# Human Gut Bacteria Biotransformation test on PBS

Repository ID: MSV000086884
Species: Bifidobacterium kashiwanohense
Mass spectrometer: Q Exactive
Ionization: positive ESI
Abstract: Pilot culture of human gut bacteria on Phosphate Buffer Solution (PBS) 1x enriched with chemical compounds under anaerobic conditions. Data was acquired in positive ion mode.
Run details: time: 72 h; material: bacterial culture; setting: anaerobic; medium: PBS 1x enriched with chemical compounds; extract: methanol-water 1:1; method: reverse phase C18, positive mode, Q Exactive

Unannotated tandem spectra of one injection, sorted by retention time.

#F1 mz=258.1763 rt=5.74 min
169.092 = 100 / 168.089 = 75 / 167.086 = 29 / 193.976 = 3 / 234.952 = 2

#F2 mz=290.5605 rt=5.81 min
270.048 = 100 / 279.053 = 82 / 225.078 = 27 / 172.087 = 10 / 200.081 = 7 / 176.068 = 6 / 204.778 = 6 / 59.968 = 5 /
72.945 = 5 / 51.986 = 4

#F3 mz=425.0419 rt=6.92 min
384.017 = 100 / 361.000 = 71 / 379.011 = 68 / 342.989 = 51 / 402.029 = 27 / 324.979 = 22 / 333.007 = 15 / 314.996 = 9 /
356.968 = 6 / 419.713 = 6 / 413.810 = 5 / 193.905 = 5

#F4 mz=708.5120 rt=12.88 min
495.267 = 100 / 439.203 = 60 / 383.142 = 44 / 551.329 = 37 / 57.070 = 26 / 607.392 = 24 / 663.454 = 18 / 327.079 = 16 /
608.803 = 8 / 439.946 = 8 / 628.213 = 7 / 120.994 = 7 / 416.362 = 6 / 412.917 = 6

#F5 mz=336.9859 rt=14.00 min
104.992 = 100 / 186.995 = 51 / 172.980 = 16 / 90.977 = 12 / 254.983 = 9 / 268.998 = 5

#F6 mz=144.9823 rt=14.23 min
121.966 = 100 / 81.015 = 35 / 103.956 = 28 / 62.930 = 15 / 90.020 = 11 / 72.009 = 11 / 144.982 = 10 / 100.112 = 8 /
122.019 = 4 / 60.958 = 3

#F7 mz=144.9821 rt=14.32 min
121.966 = 100 / 81.015 = 27 / 103.956 = 26 / 62.929 = 15 / 72.009 = 11 / 90.020 = 10 / 144.982 = 9 / 100.112 = 8 /
122.019 = 4 / 126.972 = 3 / 60.958 = 3
